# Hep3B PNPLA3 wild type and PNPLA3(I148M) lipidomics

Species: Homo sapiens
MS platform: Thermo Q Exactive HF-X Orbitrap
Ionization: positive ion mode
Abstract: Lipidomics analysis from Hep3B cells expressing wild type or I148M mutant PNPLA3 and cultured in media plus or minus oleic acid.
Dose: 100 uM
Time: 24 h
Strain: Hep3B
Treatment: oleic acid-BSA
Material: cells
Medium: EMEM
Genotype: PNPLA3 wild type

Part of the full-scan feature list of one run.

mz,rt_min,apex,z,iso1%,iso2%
939.680,14.34,5.7e5,-,-,-
756.635,14.36,1.9e6,1,49,-
598.540,14.36,1.1e6,1,61,-
800.554,14.36,9.5e5,-,-,-
603.495,14.36,9.2e5,-,-,-
946.571,14.36,8.9e5,-,-,-
800.108,14.36,7.5e5,-,-,-
872.567,14.36,6.5e5,-,-,-
1577.229,14.37,3.3e6,-,-,-
852.587,14.37,2.4e6,1,47,28
788.725,14.37,1.7e6,-,-,-
788.208,14.37,8.9e5,-,-,-
794.567,14.39,4.2e6,1,49,-
814.720,14.39,3.3e6,1,46,-
1586.208,14.39,2.5e6,1,98,63
1550.207,14.39,1.5e6,1,111,50
1544.160,14.39,1.4e6,1,106,79
788.750,14.39,1.0e6,-,-,-
824.106,14.39,1.0e6,-,-,-
814.746,14.39,9.8e5,-,-,-
631.565,14.40,6.6e6,1,48,-
833.650,14.40,5.6e6,1,51,19
1602.241,14.40,3.2e6,1,103,-
890.634,14.40,1.9e6,1,50,-
1628.255,14.40,1.3e6,1,115,55
858.668,14.40,1.2e6,-,-,-
763.637,14.40,1.1e6,-,-,-
1605.247,14.40,8.8e5,-,-,-
734.603,14.40,6.4e5,-,-,-
788.652,14.41,7.2e6,1,54,-
788.701,14.41,4.6e6,1,52,-
807.873,14.41,1.7e6,1,45,-
1417.117,14.41,1.1e6,-,-,-
1583.173,14.41,7.5e5,-,-,-
788.432,14.41,7.1e5,3,165,-
302.791,14.41,6.5e5,-,-,-
732.589,14.41,6.3e5,-,-,-
1094.755,14.41,6.1e5,-,-,-
1560.193,14.43,6.5e6,1,87,45
1518.145,14.43,3.5e6,1,93,57
